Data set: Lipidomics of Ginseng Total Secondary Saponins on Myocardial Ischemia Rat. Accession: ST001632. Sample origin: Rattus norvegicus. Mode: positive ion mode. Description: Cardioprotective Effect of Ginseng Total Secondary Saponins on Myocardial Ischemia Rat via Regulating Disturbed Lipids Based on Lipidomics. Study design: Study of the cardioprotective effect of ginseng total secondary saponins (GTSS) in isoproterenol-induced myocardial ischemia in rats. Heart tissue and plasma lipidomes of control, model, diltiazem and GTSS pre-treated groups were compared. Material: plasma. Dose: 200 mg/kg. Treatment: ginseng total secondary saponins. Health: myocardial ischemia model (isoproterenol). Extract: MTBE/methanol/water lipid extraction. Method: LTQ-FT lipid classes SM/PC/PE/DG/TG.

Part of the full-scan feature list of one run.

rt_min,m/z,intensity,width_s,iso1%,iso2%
14.88,690.617,4.1e5,13,-,-
14.91,702.497,1.2e5,47,-,-
14.96,691.621,2.4e5,12,-,-
14.97,972.801,1.2e5,5,-,-
14.97,896.731,7.0e4,8,-,-
14.97,858.754,5.8e4,5,-,-
14.99,814.577,1.4e5,40,-,-
15.02,896.770,1.7e6,9,62,21
15.02,420.259,7.6e4,4,-,-
15.02,680.515,7.4e4,13,-,-
15.06,925.795,5.7e4,12,-,-
15.06,973.796,5.0e4,9,-,-
15.06,442.389,3.7e4,7,-,-
15.08,810.625,4.1e4,12,-,-
15.12,974.817,5.3e4,5,-,-
15.14,922.786,1.2e6,13,61,20
15.15,948.801,2.7e5,13,85,21
15.17,872.734,8.9e4,9,83,-
15.17,820.737,5.4e4,9,-,-
15.20,436.385,9.8e4,5,-,-
15.20,815.581,7.1e4,14,-,-
15.21,872.770,3.1e6,10,63,20
15.21,846.754,4.1e5,9,57,14
15.21,666.618,1.8e5,11,26,-
15.23,899.789,5.3e5,9,26,-
15.23,924.783,8.3e4,4,-,-
15.27,701.493,2.4e5,132,-,-
15.32,442.389,4.8e4,13,-,-
15.33,420.259,7.3e4,8,-,-
15.35,908.220,1.9e4,5,-,-
15.36,906.259,5.1e5,8,71,51
15.39,835.758,6.8e4,6,-,-
15.41,957.271,2.6e5,9,82,59
15.41,950.817,1.4e5,11,63,-
15.42,886.786,8.6e4,7,57,-
15.44,860.771,1.4e5,6,54,-
15.44,834.754,9.2e4,7,-,-
15.44,961.266,3.2e4,10,-,-
15.45,898.786,1.0e6,10,63,20
15.45,924.801,7.2e5,19,76,20
15.45,899.750,2.5e4,6,-,-
15.47,975.813,2.2e4,9,-,-
15.50,898.747,4.0e4,12,-,-
15.51,903.741,4.2e4,11,-,-
15.51,924.760,2.1e4,12,-,-
15.53,929.756,4.4e4,14,73,-
15.53,919.715,2.8e4,9,-,-
15.56,810.601,3.8e4,8,-,-
15.56,758.568,2.5e4,5,-,-
15.57,977.838,2.3e4,4,-,-
15.62,952.823,3.2e4,6,-,-
15.63,810.626,5.4e4,11,-,-
15.68,874.785,4.3e6,7,61,19
15.68,848.770,8.5e5,9,59,20
15.68,925.796,2.4e5,6,61,-
15.68,437.393,1.1e5,9,57,-
15.68,792.595,8.5e4,13,31,-
15.69,900.801,8.0e5,8,64,18
15.69,879.740,1.2e5,9,57,-
15.69,895.714,7.0e4,10,-,-
15.71,822.754,5.6e4,10,-,-
15.87,403.233,9.5e4,19,-,-
15.87,420.259,6.9e4,30,-,-
15.87,442.389,3.8e4,4,-,-
15.93,862.786,1.2e5,10,67,20
15.93,810.754,4.0e4,6,-,-
15.95,888.801,1.2e5,9,61,-
15.95,836.770,6.3e4,8,61,-
15.96,926.817,3.0e5,15,63,20
15.96,952.833,5.9e4,14,81,-
15.96,905.756,2.1e4,8,-,-
15.98,902.808,5.6e4,7,-,-
16.02,782.569,1.7e4,13,-,-
16.04,810.535,2.7e4,9,-,-
16.04,915.820,1.8e4,8,-,-
16.07,425.214,1.5e4,5,-,-
16.11,934.857,4.3e4,6,88,-
16.18,442.389,2.9e4,10,-,-
16.19,786.601,2.4e4,12,-,-
16.22,902.817,6.2e5,11,68,23
16.22,928.832,1.4e5,10,64,-
16.22,824.770,1.2e5,7,50,-
16.22,881.757,1.0e5,10,-,-
16.22,897.730,4.3e4,12,-,-
16.24,876.801,2.0e6,10,57,20
16.24,850.785,5.0e5,10,55,20
16.24,980.279,2.1e5,8,-,-
16.25,981.279,2.3e5,8,74,40
16.25,1031.290,2.2e5,9,78,68
16.27,927.813,5.2e4,7,-,-
16.28,882.760,5.1e4,10,-,-
16.28,877.768,4.0e4,8,-,-
16.28,438.400,3.7e4,9,-,-
16.28,876.858,1.5e4,13,-,-
16.30,1035.289,5.2e4,8,-,-
16.30,876.765,4.4e4,5,-,-
16.33,798.588,2.8e4,11,-,-
16.43,588.410,1.9e4,12,-,-
16.48,922.860,2.8e4,5,-,-
16.48,471.270,1.7e4,17,-,-
16.51,936.874,9.7e4,9,70,28
16.52,890.817,8.6e4,12,64,18
16.52,864.801,6.3e4,11,64,-
16.52,838.786,4.5e4,10,69,-
16.54,954.849,2.9e4,14,61,-
16.54,916.833,2.9e4,12,76,-
16.57,874.786,2.8e4,44,-,-
16.65,425.215,2.7e4,27,-,-
16.65,442.389,1.8e4,7,-,-
16.68,872.770,2.1e4,31,65,-
16.68,787.604,1.8e4,6,-,-
16.68,759.573,1.7e4,9,-,-
16.74,1079.947,2.4e4,12,-,-
16.74,912.874,1.8e4,8,-,-
16.83,930.848,1.2e5,11,67,21
16.83,852.801,1.1e5,10,-,-
16.83,936.875,9.0e4,11,67,21
16.83,956.865,3.5e4,15,72,-
16.83,442.389,2.0e4,23,-,-
16.84,982.881,1.8e4,6,-,-
16.86,904.833,3.1e5,10,61,21
16.87,853.805,6.5e4,10,-,-
16.89,878.817,3.4e5,11,63,-
16.92,883.774,2.3e4,6,-,-
16.95,810.536,1.3e4,11,-,-
17.06,759.572,1.5e4,19,-,-
17.07,425.215,2.6e4,15,-,-
17.10,862.822,2.0e4,5,-,-
17.15,944.865,2.2e4,9,-,-
17.17,892.833,3.9e4,14,53,-
17.18,918.849,3.1e4,13,54,-
17.18,866.817,2.7e4,14,-,-
17.18,982.880,1.7e4,8,-,-
17.23,798.588,1.2e4,5,-,-
17.24,945.867,1.4e4,9,-,-
17.26,403.233,3.8e4,87,-,-
17.26,420.259,2.9e4,16,-,-
17.27,1054.298,8.9e4,9,77,70
17.27,1105.310,3.6e4,10,94,72
17.29,875.789,1.8e4,17,-,-
17.35,806.569,1.3e4,11,-,-
17.35,811.629,1.3e4,50,-,-
17.37,815.491,1.3e4,13,-,-
17.40,888.875,2.0e4,8,-,-
17.40,798.587,1.7e4,6,-,-
17.52,906.848,9.5e4,12,59,17
17.52,932.864,7.8e4,13,70,25
17.52,958.880,6.0e4,12,64,-
17.52,881.837,4.0e4,10,-,-
17.52,984.895,3.1e4,15,-,-
17.56,880.833,5.9e4,13,-,-
17.59,882.840,1.5e4,6,-,-
17.63,471.270,1.5e4,23,-,-
17.66,811.604,2.3e4,83,-,-
17.72,815.492,1.7e4,16,-,-
17.73,441.189,1.2e4,24,-,-
17.79,588.410,1.9e4,7,-,-
17.79,806.569,1.4e4,30,-,-
17.84,890.854,1.3e4,9,-,-
17.86,920.864,2.2e4,14,77,-
17.87,874.786,1.6e4,37,85,-
17.90,972.895,2.0e4,12,55,-
17.90,894.848,1.7e4,11,-,-
17.92,946.880,3.0e4,14,74,-
17.95,429.240,1.8e4,17,-,-
18.03,787.604,1.4e4,66,-,-
18.07,442.389,1.5e4,42,-,-
18.09,783.573,1.5e4,17,-,-
18.10,806.569,1.4e4,11,-,-
18.23,934.880,4.2e4,11,60,-
18.23,413.266,1.5e4,10,-,-
18.24,986.912,4.0e4,12,78,25
18.26,960.896,5.1e4,13,69,-
18.27,908.864,2.4e4,11,-,-
18.47,1128.315,1.6e4,10,-,-
18.49,1129.318,2.2e4,10,-,-
18.50,811.628,1.3e4,27,-,-
18.53,1130.317,2.2e4,11,-,-
18.63,471.270,1.6e4,9,-,-
18.70,442.389,1.3e4,7,-,-
18.72,922.880,1.8e4,9,52,-
18.72,974.912,1.6e4,14,-,-
18.73,425.215,3.5e4,56,-,-
18.73,815.491,1.7e4,16,-,-
18.76,429.240,1.2e4,6,-,-
18.80,874.786,1.7e4,13,-,-
19.01,471.270,1.6e4,12,-,-
19.04,962.912,3.0e4,12,67,-
19.06,988.927,2.6e4,10,92,-
19.07,441.188,1.2e4,35,-,-
19.09,811.629,1.2e4,39,-,-
19.12,936.896,2.1e4,9,55,-
19.23,413.266,1.7e4,33,-,-
19.38,442.389,1.6e4,31,-,-
19.40,872.771,1.3e4,12,-,-
19.40,783.572,1.2e4,9,-,-
19.54,425.215,3.1e4,39,-,-
19.69,806.569,1.3e4,20,-,-
19.71,786.601,3.0e4,18,-,-
19.80,698.544,1.2e4,10,-,-
